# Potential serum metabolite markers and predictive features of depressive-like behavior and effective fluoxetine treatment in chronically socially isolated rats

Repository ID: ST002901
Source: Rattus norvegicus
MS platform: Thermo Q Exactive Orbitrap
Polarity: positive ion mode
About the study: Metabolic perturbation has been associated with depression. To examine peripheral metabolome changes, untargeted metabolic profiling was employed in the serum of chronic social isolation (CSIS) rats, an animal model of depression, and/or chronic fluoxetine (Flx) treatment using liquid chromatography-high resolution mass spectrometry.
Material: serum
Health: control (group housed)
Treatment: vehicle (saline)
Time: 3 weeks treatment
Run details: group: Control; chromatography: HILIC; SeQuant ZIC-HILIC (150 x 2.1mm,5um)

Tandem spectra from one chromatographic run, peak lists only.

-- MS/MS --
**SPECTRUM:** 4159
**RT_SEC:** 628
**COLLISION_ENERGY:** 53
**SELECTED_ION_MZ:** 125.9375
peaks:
84.9115|100

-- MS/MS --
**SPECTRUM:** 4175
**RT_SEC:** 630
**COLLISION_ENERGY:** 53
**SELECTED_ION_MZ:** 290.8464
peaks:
206.8863|38
189.4388|9
180.6298|9
132.5225|8
122.9249|100
85.1721|8
72.3897|8
64.9129|8
56.4969|7
51.3479|7

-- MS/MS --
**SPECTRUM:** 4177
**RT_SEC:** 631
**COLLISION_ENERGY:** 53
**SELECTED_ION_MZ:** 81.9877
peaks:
76.1476|99
63.8233|78
62.3384|86
55.0377|100
51.2350|82

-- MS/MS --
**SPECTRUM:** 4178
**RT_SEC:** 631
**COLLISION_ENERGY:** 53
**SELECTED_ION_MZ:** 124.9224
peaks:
83.0355|100
50.8961|86

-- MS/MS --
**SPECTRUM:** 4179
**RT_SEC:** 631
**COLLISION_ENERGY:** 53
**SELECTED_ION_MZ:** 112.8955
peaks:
112.8960|100
91.9501|20
76.1198|19
68.6572|17
66.0529|17
59.4209|16

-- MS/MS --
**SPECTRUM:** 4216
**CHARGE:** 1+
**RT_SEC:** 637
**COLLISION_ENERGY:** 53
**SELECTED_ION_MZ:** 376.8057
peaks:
159.1092|88
150.7566|88
133.4801|81
128.7860|76
103.9449|86
101.3803|86
91.9514|100
84.7841|88
81.2884|78
59.6073|67
56.7292|72
54.3090|66
51.2280|61

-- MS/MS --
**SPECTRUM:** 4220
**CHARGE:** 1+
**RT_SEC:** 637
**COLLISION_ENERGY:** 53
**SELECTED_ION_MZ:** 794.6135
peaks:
626.7010|4
542.7327|45
458.7714|19
287.3126|4
206.8860|8
161.9214|4
135.9356|4
122.9249|100
91.9536|8
91.9476|8
72.9129|4

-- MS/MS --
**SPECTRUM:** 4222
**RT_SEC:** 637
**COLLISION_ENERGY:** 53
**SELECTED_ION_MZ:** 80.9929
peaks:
63.8953|4
54.0344|100
53.9980|14

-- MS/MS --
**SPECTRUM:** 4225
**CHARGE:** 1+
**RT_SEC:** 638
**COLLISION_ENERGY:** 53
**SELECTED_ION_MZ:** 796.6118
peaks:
785.2598|6
544.7301|31
542.7329|15
460.7736|7
440.3223|6
247.8692|5
124.9233|20
122.9249|100
112.8624|5
91.9489|20
88.9010|5
83.9626|5

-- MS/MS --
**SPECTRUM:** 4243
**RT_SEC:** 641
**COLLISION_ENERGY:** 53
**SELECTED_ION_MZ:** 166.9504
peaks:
98.5937|98
89.5935|85
79.3340|100

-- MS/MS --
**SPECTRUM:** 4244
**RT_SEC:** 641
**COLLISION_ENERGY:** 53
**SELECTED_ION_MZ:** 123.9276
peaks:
96.0446|39
77.0917|100
75.9997|31
59.0681|44

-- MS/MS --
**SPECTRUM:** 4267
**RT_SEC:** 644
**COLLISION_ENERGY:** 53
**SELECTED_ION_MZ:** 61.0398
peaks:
61.0401|100
59.4088|2
